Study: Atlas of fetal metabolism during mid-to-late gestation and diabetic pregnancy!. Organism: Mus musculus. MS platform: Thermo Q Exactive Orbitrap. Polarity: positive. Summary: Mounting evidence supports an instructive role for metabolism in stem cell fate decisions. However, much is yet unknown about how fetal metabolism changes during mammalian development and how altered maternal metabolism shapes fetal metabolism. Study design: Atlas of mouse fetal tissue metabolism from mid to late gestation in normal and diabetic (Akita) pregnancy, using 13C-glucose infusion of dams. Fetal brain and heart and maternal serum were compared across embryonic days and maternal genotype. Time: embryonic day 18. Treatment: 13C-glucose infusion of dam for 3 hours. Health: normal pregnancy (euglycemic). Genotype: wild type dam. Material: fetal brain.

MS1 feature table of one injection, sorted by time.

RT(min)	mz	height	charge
1.51	370.2751	1.7e5	-
1.51	87.0624	1.7e5	-
1.51	84.3958	1.6e5	-
1.51	433.3283	1.3e5	-
1.56	293.1891	1.5e5	-
1.56	726.5012	1.5e5	-
1.56	271.2248	1.3e5	-
1.56	81.6177	1.3e5	-
1.56	299.2463	1.2e5	-
1.56	81.6166	1.2e5	-
1.56	89.7291	8.8e4	-
1.61	380.3346	1.9e5	-
1.61	165.1629	1.7e5	-
1.61	668.4614	1.7e5	-
1.61	135.0797	1.5e5	-
1.61	86.0594	1.5e5	-
1.61	296.2933	1.5e5	-
1.61	163.1472	1.5e5	-
1.61	256.3054	1.5e5	-
1.61	540.4431	1.3e5	-
1.61	141.1361	1.3e5	-
1.61	149.1316	1.1e5	-
1.61	81.2813	1.1e5	-
1.61	97.1001	1.0e5	-
1.66	280.1406	1.8e5	-
1.66	563.2024	1.8e5	-
1.66	196.1686	1.6e5	-
1.71	240.2307	1.9e5	-
1.71	70.8196	1.9e5	-
1.71	426.3554	1.7e5	-
1.71	207.1578	1.5e5	-
1.71	438.2956	1.5e5	-
1.71	330.2616	1.5e5	-
1.71	729.5857	1.4e5	-
1.71	125.0956	1.2e5	-
1.71	590.5668	1.2e5	-
1.71	81.0691	1.0e5	-
1.76	210.1477	1.2e5	-
1.76	256.2483	1.1e5	-
1.82	244.1896	1.7e5	-
